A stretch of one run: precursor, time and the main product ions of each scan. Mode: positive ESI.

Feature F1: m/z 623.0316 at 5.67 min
```
289.9303 : 73
331.9440 : 130
351.9503 : 93
393.9640 : 249
413.9703 : 144
415.9666 : 149
455.9822 : 218
457.9776 : 75
475.9885 : 252
477.9856 : 390
540.0051 : 999
541.0073 : 80
558.0153 : 327
623.0320 : 846
```

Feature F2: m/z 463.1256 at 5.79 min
```
207.0140 : 173
223.0461 : 489
224.0472 : 100
225.0260 : 798
226.0258 : 168
227.0218 : 94
266.9851 : 69
281.0382 : 241
282.0385 : 89
283.0212 : 89
284.9970 : 124
299.0493 : 999
300.0499 : 306
301.0490 : 139
```

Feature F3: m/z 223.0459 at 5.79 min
```
190.9818 : 517
191.9809 : 152
194.9840 : 130
207.0142 : 697
208.9940 : 999
209.9922 : 144
```

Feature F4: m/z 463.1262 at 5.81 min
```
167.0335 : 97
207.0134 : 163
223.0456 : 566
224.0482 : 136
225.0255 : 994
226.0271 : 196
227.0236 : 120
281.0375 : 286
283.0217 : 92
284.9952 : 159
299.0490 : 999
300.0518 : 330
301.0470 : 139
355.0603 : 93
```

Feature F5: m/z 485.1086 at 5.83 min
```
485.1079 : 999
```

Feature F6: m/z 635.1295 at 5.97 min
```
283.2482 : 58
304.2482 : 40
353.2576 : 101
633.1515 : 77
633.4538 : 115
635.1309 : 999
```

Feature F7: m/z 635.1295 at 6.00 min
```
283.2509 : 27
311.2838 : 29
633.1559 : 64
633.4504 : 77
635.1283 : 999
```

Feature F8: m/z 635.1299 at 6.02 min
```
283.2526 : 73
633.1501 : 44
633.4587 : 160
635.1290 : 999
```

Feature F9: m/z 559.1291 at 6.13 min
```
559.1293 : 999
559.4412 : 34
```

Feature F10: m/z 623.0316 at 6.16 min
```
289.9294 : 59
331.9437 : 112
351.9498 : 95
393.9630 : 255
413.9709 : 128
415.9654 : 117
455.9835 : 195
457.9792 : 72
475.9899 : 220
477.9848 : 393
540.0036 : 999
541.0091 : 92
558.0143 : 315
623.0324 : 869
```

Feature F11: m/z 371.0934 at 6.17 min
```
73.0124 : 306
167.0328 : 164
225.0278 : 82
266.9847 : 598
268.9641 : 305
269.9649 : 106
283.0153 : 175
284.9974 : 999
285.9985 : 205
286.9944 : 146
299.0486 : 401
300.0520 : 141
303.0096 : 154
355.0627 : 115
```

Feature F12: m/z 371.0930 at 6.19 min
```
73.0122 : 249
91.0259 : 84
149.0204 : 104
266.9847 : 420
267.9857 : 113
268.9641 : 336
269.9659 : 95
281.0362 : 110
283.0170 : 178
284.9965 : 999
285.9973 : 206
286.9950 : 116
299.0505 : 437
303.0065 : 98
```

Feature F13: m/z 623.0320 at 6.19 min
```
289.9286 : 58
331.9434 : 112
351.9513 : 94
393.9637 : 228
413.9716 : 139
415.9664 : 140
455.9830 : 195
457.9792 : 63
475.9900 : 210
477.9848 : 414
540.0035 : 999
541.0067 : 116
558.0137 : 328
623.0315 : 974
```

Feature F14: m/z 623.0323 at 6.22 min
```
289.9313 : 63
331.9437 : 125
351.9519 : 73
393.9633 : 200
413.9709 : 129
415.9665 : 130
455.9825 : 199
457.9809 : 57
475.9894 : 238
477.9841 : 363
540.0040 : 999
541.0054 : 92
558.0147 : 323
623.0316 : 939
```

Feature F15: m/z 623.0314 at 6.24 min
```
289.9318 : 55
331.9435 : 111
351.9500 : 84
393.9636 : 199
413.9710 : 132
415.9673 : 117
455.9816 : 177
457.9783 : 62
475.9925 : 218
477.9852 : 375
540.0039 : 999
541.0056 : 93
558.0140 : 299
623.0311 : 868
```

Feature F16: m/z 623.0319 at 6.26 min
```
289.9309 : 72
331.9427 : 109
351.9507 : 90
393.9633 : 271
413.9705 : 157
415.9659 : 144
455.9832 : 191
457.9779 : 65
475.9902 : 246
477.9857 : 394
540.0037 : 999
541.0065 : 97
558.0148 : 325
623.0312 : 846
```

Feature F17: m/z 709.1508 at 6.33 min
```
381.2838 : 29
537.4859 : 39
707.1675 : 52
709.1490 : 999
```

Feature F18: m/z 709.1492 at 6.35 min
```
353.2540 : 20
381.2894 : 33
431.0840 : 13
537.4836 : 37
538.4880 : 13
707.1735 : 19
709.1497 : 999
```

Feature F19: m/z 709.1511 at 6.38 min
```
301.0482 : 30
353.2556 : 38
381.2923 : 53
537.5022 : 33
707.1765 : 88
709.1504 : 999
```

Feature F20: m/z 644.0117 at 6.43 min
```
128.9268 : 50
136.0955 : 39
255.2161 : 225
256.2254 : 64
283.2498 : 999
284.2542 : 286
311.2823 : 225
312.2891 : 106
640.5861 : 105
641.5917 : 134
644.0065 : 63
```

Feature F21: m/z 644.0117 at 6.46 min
```
136.9806 : 37
255.2166 : 314
256.2218 : 36
283.2505 : 999
284.2517 : 160
285.2607 : 39
311.2820 : 185
312.2858 : 55
313.2864 : 45
640.5848 : 143
641.5967 : 124
644.0126 : 48
```

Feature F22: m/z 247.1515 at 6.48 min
```
83.0272 : 28
98.0287 : 36
107.0308 : 92
120.0530 : 126
121.0552 : 34
124.0597 : 999
125.0647 : 48
148.0626 : 257
153.0438 : 38
154.0476 : 97
165.0917 : 127
```

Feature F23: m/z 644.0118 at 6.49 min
```
255.2162 : 197
283.2496 : 999
284.2532 : 253
311.2823 : 217
640.5888 : 133
641.5936 : 125
644.0073 : 101
```

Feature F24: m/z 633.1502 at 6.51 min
```
73.0109 : 11
224.0420 : 11
225.0356 : 13
226.0290 : 13
284.9965 : 17
286.9946 : 12
299.0508 : 19
300.0536 : 8
301.0468 : 19
356.0638 : 14
357.0592 : 35
358.0574 : 9
373.0918 : 11
633.1505 : 999
```

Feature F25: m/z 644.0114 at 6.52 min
```
255.2164 : 290
256.2229 : 56
283.2507 : 999
284.2549 : 322
311.2847 : 347
312.2899 : 45
341.2959 : 39
640.5900 : 102
641.5943 : 144
```

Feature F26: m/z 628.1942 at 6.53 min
```
223.0461 : 528
224.0480 : 121
225.0259 : 315
281.0381 : 144
284.9971 : 466
285.9967 : 117
286.9968 : 116
299.0498 : 537
300.0499 : 129
355.0602 : 999
356.0616 : 410
357.0587 : 216
359.0190 : 358
371.0920 : 154
```

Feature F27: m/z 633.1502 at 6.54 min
```
223.0461 : 14
225.0415 : 14
227.0227 : 9
284.9966 : 14
286.9923 : 13
299.0511 : 16
301.0504 : 16
355.0585 : 21
356.0622 : 18
357.0593 : 49
358.0609 : 12
361.0154 : 11
373.0907 : 10
633.1500 : 999
```

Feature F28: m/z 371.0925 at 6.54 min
```
73.0126 : 152
91.0259 : 84
167.0327 : 82
169.0114 : 57
266.9863 : 305
268.9666 : 194
281.0341 : 62
283.0179 : 128
284.9957 : 999
285.9968 : 154
286.9967 : 132
299.0492 : 304
303.0089 : 63
355.0595 : 105
```

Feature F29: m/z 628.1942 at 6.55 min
```
167.0333 : 103
223.0458 : 503
224.0470 : 135
225.0254 : 263
281.0381 : 108
284.9966 : 445
285.9982 : 121
299.0492 : 497
300.0491 : 161
355.0606 : 999
356.0608 : 369
357.0591 : 215
359.0190 : 247
371.0920 : 193
```

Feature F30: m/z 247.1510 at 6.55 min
```
65.9988 : 33
70.0296 : 25
98.0304 : 48
107.0290 : 99
120.0514 : 123
124.0594 : 999
125.0659 : 26
148.0631 : 231
154.0513 : 122
165.0910 : 44
```

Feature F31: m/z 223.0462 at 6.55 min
```
118.9690 : 48
132.9884 : 43
150.9984 : 107
169.0124 : 85
178.9453 : 44
189.0001 : 56
190.9812 : 559
191.9809 : 51
192.9751 : 75
207.0136 : 703
208.0154 : 97
208.9937 : 999
209.9934 : 157
210.9916 : 88
```

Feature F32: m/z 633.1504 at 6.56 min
```
223.0461 : 25
225.0403 : 19
284.9973 : 25
285.9960 : 13
286.9944 : 21
299.0516 : 22
300.0501 : 14
301.0482 : 21
355.0599 : 32
356.0605 : 25
357.0592 : 48
358.0585 : 14
361.0159 : 14
633.1501 : 999
```

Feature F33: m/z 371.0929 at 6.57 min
```
73.0126 : 283
91.0251 : 183
167.0332 : 140
169.0141 : 94
266.9857 : 576
267.9897 : 119
268.9646 : 325
281.0371 : 144
283.0175 : 154
284.9958 : 999
285.9965 : 348
286.9941 : 173
299.0510 : 458
303.0091 : 162
```

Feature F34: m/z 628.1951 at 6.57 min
```
223.0459 : 459
224.0473 : 107
225.0264 : 279
266.9840 : 128
281.0387 : 139
284.9963 : 434
285.9983 : 108
299.0498 : 468
300.0492 : 139
355.0606 : 999
356.0619 : 377
357.0586 : 177
359.0193 : 240
371.0925 : 133
```

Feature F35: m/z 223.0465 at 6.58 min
```
73.0122 : 44
114.9194 : 40
150.9962 : 55
169.0134 : 124
190.9808 : 682
191.9832 : 47
192.9827 : 46
196.9568 : 82
207.0130 : 736
208.0135 : 113
208.9937 : 999
209.9935 : 117
210.9915 : 52
214.9664 : 40
```

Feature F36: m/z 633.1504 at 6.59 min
```
223.0468 : 27
224.0453 : 11
225.0396 : 17
284.9972 : 17
286.9951 : 23
299.0505 : 22
300.0494 : 15
301.0485 : 22
355.0602 : 27
356.0629 : 28
357.0582 : 47
358.0617 : 14
361.0170 : 14
633.1498 : 999
```

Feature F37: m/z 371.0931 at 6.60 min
```
73.0121 : 218
149.0225 : 69
167.0318 : 70
266.9852 : 434
267.9916 : 63
268.9629 : 244
281.0367 : 164
283.0162 : 131
284.9968 : 999
285.9969 : 233
286.9901 : 82
299.0492 : 335
300.0509 : 83
303.0059 : 132
```

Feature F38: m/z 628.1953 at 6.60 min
```
73.0123 : 112
223.0465 : 433
224.0479 : 134
225.0262 : 285
266.9847 : 114
281.0388 : 107
284.9967 : 434
299.0493 : 474
300.0504 : 161
355.0608 : 999
356.0616 : 366
357.0592 : 184
359.0192 : 270
371.0930 : 128
```

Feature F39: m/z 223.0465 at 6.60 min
```
73.0149 : 78
91.0263 : 63
155.9519 : 70
169.0130 : 146
190.9792 : 440
191.9835 : 66
196.9557 : 165
207.0143 : 689
208.9941 : 999
210.9928 : 108
```

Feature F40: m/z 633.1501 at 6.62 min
```
223.0468 : 25
225.0306 : 15
266.9864 : 17
268.9714 : 16
285.9995 : 27
286.9962 : 27
299.0489 : 20
301.0466 : 18
355.0596 : 25
356.0590 : 33
357.0579 : 44
361.0197 : 21
373.0946 : 28
633.1493 : 999
```

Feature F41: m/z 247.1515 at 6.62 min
```
98.0288 : 63
107.0314 : 132
120.0530 : 89
124.0598 : 999
125.0605 : 52
148.0632 : 237
154.0483 : 114
165.0909 : 164
```

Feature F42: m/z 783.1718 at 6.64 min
```
223.0462 : 20
355.0603 : 30
357.0525 : 16
537.4793 : 18
781.1921 : 29
781.5018 : 28
783.1692 : 999
```

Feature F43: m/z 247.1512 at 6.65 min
```
70.0300 : 32
83.0283 : 23
98.0289 : 69
107.0319 : 113
120.0526 : 129
124.0599 : 999
125.0639 : 75
148.0632 : 229
154.0503 : 97
165.0921 : 112
```

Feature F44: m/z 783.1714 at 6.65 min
```
194.9824 : 20
299.0519 : 11
301.0430 : 10
355.0589 : 22
357.0565 : 16
537.4799 : 29
781.1959 : 24
781.5146 : 12
783.1693 : 999
```

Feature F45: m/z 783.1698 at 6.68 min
```
184.0533 : 11
194.9846 : 17
198.9565 : 12
207.9818 : 12
299.0468 : 13
356.0626 : 27
357.0599 : 15
537.4863 : 21
538.4857 : 16
780.5670 : 12
780.6238 : 11
781.1936 : 25
781.5076 : 17
783.1697 : 999
```

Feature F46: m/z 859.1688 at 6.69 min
```
184.8680 : 28
565.5236 : 26
631.5311 : 42
856.2161 : 31
857.1953 : 33
857.5527 : 23
859.1711 : 999
```

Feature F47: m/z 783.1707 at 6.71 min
```
198.9543 : 26
223.0536 : 14
283.2519 : 16
356.0635 : 27
357.0583 : 32
537.4902 : 36
538.4866 : 25
779.5109 : 16
781.2024 : 73
781.4944 : 17
781.6498 : 14
783.1690 : 999
```

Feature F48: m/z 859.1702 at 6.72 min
```
284.7956 : 42
565.5219 : 49
631.5251 : 95
857.1881 : 131
859.1688 : 999
```

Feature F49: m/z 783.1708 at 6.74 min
```
184.0527 : 32
194.9858 : 33
356.0599 : 32
537.4817 : 78
591.5425 : 27
781.1918 : 46
781.4974 : 64
781.6313 : 32
783.1716 : 999
```

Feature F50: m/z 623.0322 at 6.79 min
```
289.9298 : 46
331.9441 : 113
351.9502 : 83
393.9633 : 210
413.9700 : 138
415.9671 : 122
455.9832 : 194
457.9806 : 55
475.9897 : 200
477.9849 : 345
540.0033 : 999
541.0082 : 94
558.0152 : 339
623.0318 : 926
```

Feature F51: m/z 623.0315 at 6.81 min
```
289.9310 : 76
331.9438 : 144
351.9523 : 83
393.9636 : 236
413.9711 : 138
415.9663 : 138
455.9817 : 198
457.9783 : 75
475.9901 : 215
477.9853 : 429
540.0037 : 999
541.0067 : 96
558.0146 : 287
623.0316 : 891
```

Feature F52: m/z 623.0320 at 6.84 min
```
289.9303 : 80
331.9447 : 119
351.9511 : 60
393.9631 : 234
413.9707 : 125
415.9663 : 135
455.9822 : 171
457.9801 : 57
475.9886 : 194
477.9849 : 369
540.0032 : 969
541.0043 : 109
558.0140 : 274
623.0319 : 999
```

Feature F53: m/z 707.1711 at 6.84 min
```
223.0456 : 19
225.0337 : 12
285.0012 : 13
286.9946 : 13
299.0499 : 25
301.0488 : 15
355.0602 : 24
356.0612 : 20
357.0589 : 42
359.0204 : 16
360.0217 : 14
361.0180 : 17
431.0788 : 11
707.1697 : 999
```

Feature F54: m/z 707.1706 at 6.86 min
```
223.0452 : 27
225.0265 : 19
284.9976 : 16
285.9953 : 14
299.0500 : 26
301.0486 : 17
355.0606 : 30
356.0616 : 28
357.0597 : 36
358.0589 : 13
359.0182 : 20
360.0203 : 13
361.0187 : 18
707.1701 : 999
```

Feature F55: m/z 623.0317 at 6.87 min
```
289.9301 : 68
331.9441 : 89
351.9512 : 74
393.9635 : 205
413.9698 : 116
415.9662 : 113
455.9823 : 186
475.9885 : 186
477.9846 : 384
478.9803 : 41
540.0040 : 999
541.0092 : 83
558.0152 : 335
623.0313 : 981
```

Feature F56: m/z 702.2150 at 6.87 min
```
223.0463 : 391
225.0264 : 191
281.0384 : 120
284.9976 : 315
299.0497 : 473
300.0505 : 149
341.0087 : 116
355.0603 : 999
356.0617 : 352
357.0583 : 191
359.0193 : 465
360.0204 : 164
371.0932 : 240
429.0813 : 214
```

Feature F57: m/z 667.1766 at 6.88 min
```
149.0198 : 240
167.0336 : 254
225.0259 : 300
239.0792 : 305
283.2498 : 227
284.9955 : 195
299.0490 : 190
311.2835 : 208
341.0075 : 343
355.0615 : 261
359.0197 : 999
360.0191 : 340
361.0179 : 238
429.0829 : 236
```

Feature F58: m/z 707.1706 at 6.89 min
```
223.0466 : 27
225.0396 : 15
284.9967 : 22
286.9948 : 16
299.0497 : 27
300.0501 : 17
301.0482 : 20
355.0615 : 42
356.0604 : 37
357.0594 : 60
359.0203 : 21
361.0163 : 24
431.0814 : 15
707.1701 : 999
```

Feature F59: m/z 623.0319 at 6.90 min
```
289.9285 : 53
331.9431 : 127
351.9505 : 79
393.9625 : 197
413.9696 : 130
415.9660 : 156
455.9830 : 172
457.9776 : 67
475.9898 : 216
477.9846 : 407
540.0034 : 999
541.0048 : 86
558.0146 : 327
623.0318 : 938
```

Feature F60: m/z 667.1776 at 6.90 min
```
149.0211 : 219
167.0333 : 255
225.0253 : 257
239.0788 : 269
283.2499 : 153
284.9971 : 239
299.0486 : 174
311.2836 : 155
341.0071 : 292
355.0604 : 305
359.0192 : 999
360.0215 : 348
361.0183 : 215
429.0808 : 159
```

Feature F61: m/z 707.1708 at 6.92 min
```
223.0457 : 23
225.0294 : 16
284.9963 : 16
299.0500 : 27
300.0486 : 15
301.0488 : 23
355.0613 : 38
356.0621 : 34
357.0589 : 51
358.0600 : 13
359.0198 : 20
360.0197 : 15
361.0184 : 22
707.1705 : 999
```

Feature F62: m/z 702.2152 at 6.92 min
```
223.0461 : 412
225.0259 : 182
281.0372 : 129
284.9960 : 279
299.0499 : 519
300.0504 : 130
341.0081 : 122
355.0607 : 999
356.0611 : 371
357.0583 : 197
359.0193 : 435
360.0204 : 153
371.0923 : 259
429.0820 : 200
```

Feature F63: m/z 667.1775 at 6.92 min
```
149.0204 : 185
167.0334 : 235
225.0254 : 359
239.0783 : 240
283.2509 : 165
284.9979 : 206
299.0500 : 178
311.2824 : 190
341.0089 : 307
355.0609 : 259
359.0193 : 999
360.0194 : 308
361.0174 : 236
429.0821 : 173
```

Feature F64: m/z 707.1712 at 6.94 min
```
223.0457 : 27
225.0266 : 15
284.9965 : 20
286.9950 : 16
299.0501 : 23
300.0506 : 15
301.0479 : 25
355.0613 : 35
356.0616 : 29
357.0600 : 49
359.0193 : 25
360.0230 : 15
361.0164 : 25
707.1705 : 999
```

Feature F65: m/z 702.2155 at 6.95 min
```
223.0470 : 340
225.0266 : 202
281.0396 : 116
284.9974 : 300
299.0505 : 464
300.0528 : 139
341.0088 : 144
355.0606 : 999
356.0620 : 405
357.0597 : 265
359.0196 : 469
360.0205 : 167
371.0917 : 173
429.0828 : 211
```

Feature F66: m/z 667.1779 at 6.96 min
```
225.0281 : 145
283.2509 : 799
284.2536 : 214
311.2834 : 999
312.2876 : 140
355.0593 : 144
359.0177 : 426
360.0222 : 139
439.1930 : 179
440.2024 : 206
495.2624 : 401
496.2672 : 447
552.3240 : 217
608.3966 : 147
```

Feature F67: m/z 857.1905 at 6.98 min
```
190.8774 : 13
223.0491 : 23
284.8010 : 15
284.9952 : 14
299.0516 : 23
300.0468 : 14
355.0619 : 17
356.0567 : 19
631.5298 : 26
685.4291 : 15
855.2068 : 28
857.1904 : 999
```

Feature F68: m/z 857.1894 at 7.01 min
```
225.0467 : 11
299.0494 : 18
355.0580 : 26
357.0578 : 17
359.0225 : 14
631.5291 : 15
685.4365 : 10
855.2385 : 21
857.1902 : 999
```

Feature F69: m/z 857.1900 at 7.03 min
```
300.0542 : 16
355.0587 : 42
356.0621 : 18
357.0557 : 29
360.0276 : 17
373.0799 : 16
431.0774 : 21
437.1918 : 19
631.5229 : 31
632.5269 : 22
855.2272 : 49
857.1893 : 999
```

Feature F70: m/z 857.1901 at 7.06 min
```
283.0082 : 42
299.0534 : 49
359.0135 : 45
631.5287 : 39
632.5223 : 56
685.4293 : 60
855.2146 : 163
857.1898 : 999
```

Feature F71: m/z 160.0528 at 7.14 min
```
115.0265 : 241
117.0264 : 93
118.0378 : 65
120.0257 : 53
130.0383 : 999
132.0547 : 169
142.0406 : 56
143.0515 : 224
160.0528 : 254
```

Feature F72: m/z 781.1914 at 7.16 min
```
223.0465 : 42
281.0381 : 21
284.9985 : 37
297.0712 : 23
299.0520 : 46
300.0514 : 33
301.0454 : 46
355.0589 : 87
356.0622 : 63
357.0593 : 71
359.0169 : 37
360.0196 : 33
373.0851 : 29
781.1897 : 999
```

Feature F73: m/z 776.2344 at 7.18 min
```
223.0461 : 260
225.0264 : 126
281.0374 : 136
284.9973 : 203
299.0498 : 451
300.0494 : 103
355.0606 : 999
356.0617 : 337
357.0575 : 230
359.0201 : 425
360.0214 : 144
371.0918 : 274
372.0934 : 120
429.0831 : 205
```

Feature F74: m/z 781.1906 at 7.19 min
```
223.0458 : 41
284.9953 : 36
299.0517 : 66
300.0499 : 33
301.0479 : 42
355.0607 : 94
356.0608 : 84
357.0588 : 85
358.0596 : 28
359.0198 : 47
360.0210 : 27
361.0182 : 42
373.0899 : 27
781.1904 : 999
```

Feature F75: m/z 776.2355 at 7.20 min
```
223.0459 : 279
281.0385 : 120
284.9965 : 227
299.0498 : 481
300.0503 : 175
355.0606 : 999
356.0609 : 346
357.0584 : 207
359.0188 : 390
360.0201 : 129
361.0171 : 111
371.0924 : 264
372.0935 : 109
429.0833 : 217
```

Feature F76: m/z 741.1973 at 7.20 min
```
149.0215 : 240
167.0331 : 386
225.0260 : 249
239.0791 : 290
281.0380 : 343
299.0490 : 999
300.0499 : 279
301.0481 : 178
344.9673 : 145
355.0607 : 139
359.0193 : 454
360.0184 : 203
361.0161 : 105
415.0294 : 220
```

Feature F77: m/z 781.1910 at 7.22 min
```
223.0461 : 49
284.9970 : 37
299.0500 : 63
300.0511 : 42
301.0475 : 37
355.0611 : 112
356.0618 : 82
357.0593 : 85
359.0198 : 48
360.0218 : 43
361.0177 : 38
373.0900 : 28
431.0815 : 24
781.1907 : 999
```

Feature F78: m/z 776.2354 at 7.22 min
```
223.0458 : 256
225.0264 : 110
281.0380 : 116
284.9965 : 243
299.0497 : 454
300.0508 : 121
355.0606 : 999
356.0615 : 330
357.0595 : 200
359.0195 : 394
360.0206 : 119
371.0925 : 263
372.0933 : 102
429.0829 : 195
```

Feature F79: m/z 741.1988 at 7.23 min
```
149.0203 : 230
167.0329 : 271
225.0258 : 191
239.0781 : 281
281.0382 : 239
299.0493 : 999
300.0505 : 292
301.0484 : 127
341.0088 : 141
344.9677 : 146
355.0607 : 158
359.0199 : 544
360.0191 : 174
415.0306 : 183
```

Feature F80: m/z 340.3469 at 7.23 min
```
109.0714 : 87
123.0902 : 49
125.0693 : 51
144.1119 : 72
149.1088 : 54
163.1257 : 53
256.2458 : 106
340.3480 : 999
```

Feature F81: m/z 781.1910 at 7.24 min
```
223.0466 : 56
284.9969 : 52
299.0501 : 82
300.0504 : 60
301.0472 : 49
355.0608 : 140
356.0615 : 101
357.0590 : 130
359.0191 : 60
360.0199 : 38
361.0172 : 57
373.0895 : 39
431.0815 : 37
781.1904 : 999
```

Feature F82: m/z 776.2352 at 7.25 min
```
223.0463 : 269
225.0262 : 124
281.0385 : 125
284.9970 : 243
299.0498 : 508
300.0504 : 135
355.0608 : 999
356.0608 : 364
357.0592 : 210
359.0198 : 412
360.0197 : 123
371.0928 : 267
372.0930 : 115
429.0831 : 187
```

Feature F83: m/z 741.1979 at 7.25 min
```
149.0207 : 289
167.0331 : 305
225.0264 : 213
239.0782 : 306
281.0381 : 239
299.0493 : 999
300.0504 : 253
301.0471 : 153
341.0069 : 147
344.9671 : 148
355.0594 : 177
359.0191 : 507
360.0199 : 158
415.0298 : 227
```

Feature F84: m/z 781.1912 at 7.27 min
```
223.0460 : 49
284.9968 : 46
299.0500 : 72
300.0507 : 41
301.0474 : 51
355.0603 : 122
356.0615 : 95
357.0582 : 111
359.0197 : 53
360.0198 : 42
361.0179 : 48
373.0895 : 32
431.0811 : 32
781.1902 : 999
```

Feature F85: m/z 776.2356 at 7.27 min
```
223.0464 : 316
225.0264 : 137
281.0383 : 130
284.9969 : 260
299.0497 : 479
300.0502 : 137
355.0607 : 999
356.0616 : 346
357.0593 : 218
359.0198 : 409
360.0205 : 127
371.0926 : 267
372.0937 : 111
429.0818 : 219
```

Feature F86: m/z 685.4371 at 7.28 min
```
311.2845 : 5
685.4369 : 999
```

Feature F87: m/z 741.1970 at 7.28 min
```
149.0206 : 330
167.0331 : 356
225.0263 : 230
239.0787 : 303
281.0382 : 321
299.0493 : 999
300.0502 : 300
301.0475 : 168
344.9669 : 179
355.0622 : 240
359.0205 : 482
360.0201 : 202
415.0309 : 240
429.0829 : 131
```

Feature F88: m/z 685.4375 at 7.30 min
```
685.4368 : 999
```

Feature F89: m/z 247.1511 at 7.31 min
```
83.0281 : 42
98.0339 : 30
107.0308 : 82
120.0517 : 54
124.0595 : 999
125.0643 : 49
148.0628 : 239
149.0667 : 26
153.0411 : 18
154.0501 : 56
165.0903 : 107
166.0919 : 18
189.0931 : 26
206.1204 : 22
```

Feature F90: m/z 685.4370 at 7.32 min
```
685.4368 : 999
```

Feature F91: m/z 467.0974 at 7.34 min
```
184.8701 : 36
465.2425 : 56
467.0959 : 999
```

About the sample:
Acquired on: impact HD
Study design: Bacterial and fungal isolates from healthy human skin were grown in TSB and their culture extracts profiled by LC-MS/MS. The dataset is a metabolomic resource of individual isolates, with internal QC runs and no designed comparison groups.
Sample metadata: run type: pooled QC
Project: Human Skin Microbiome Isolates
Repository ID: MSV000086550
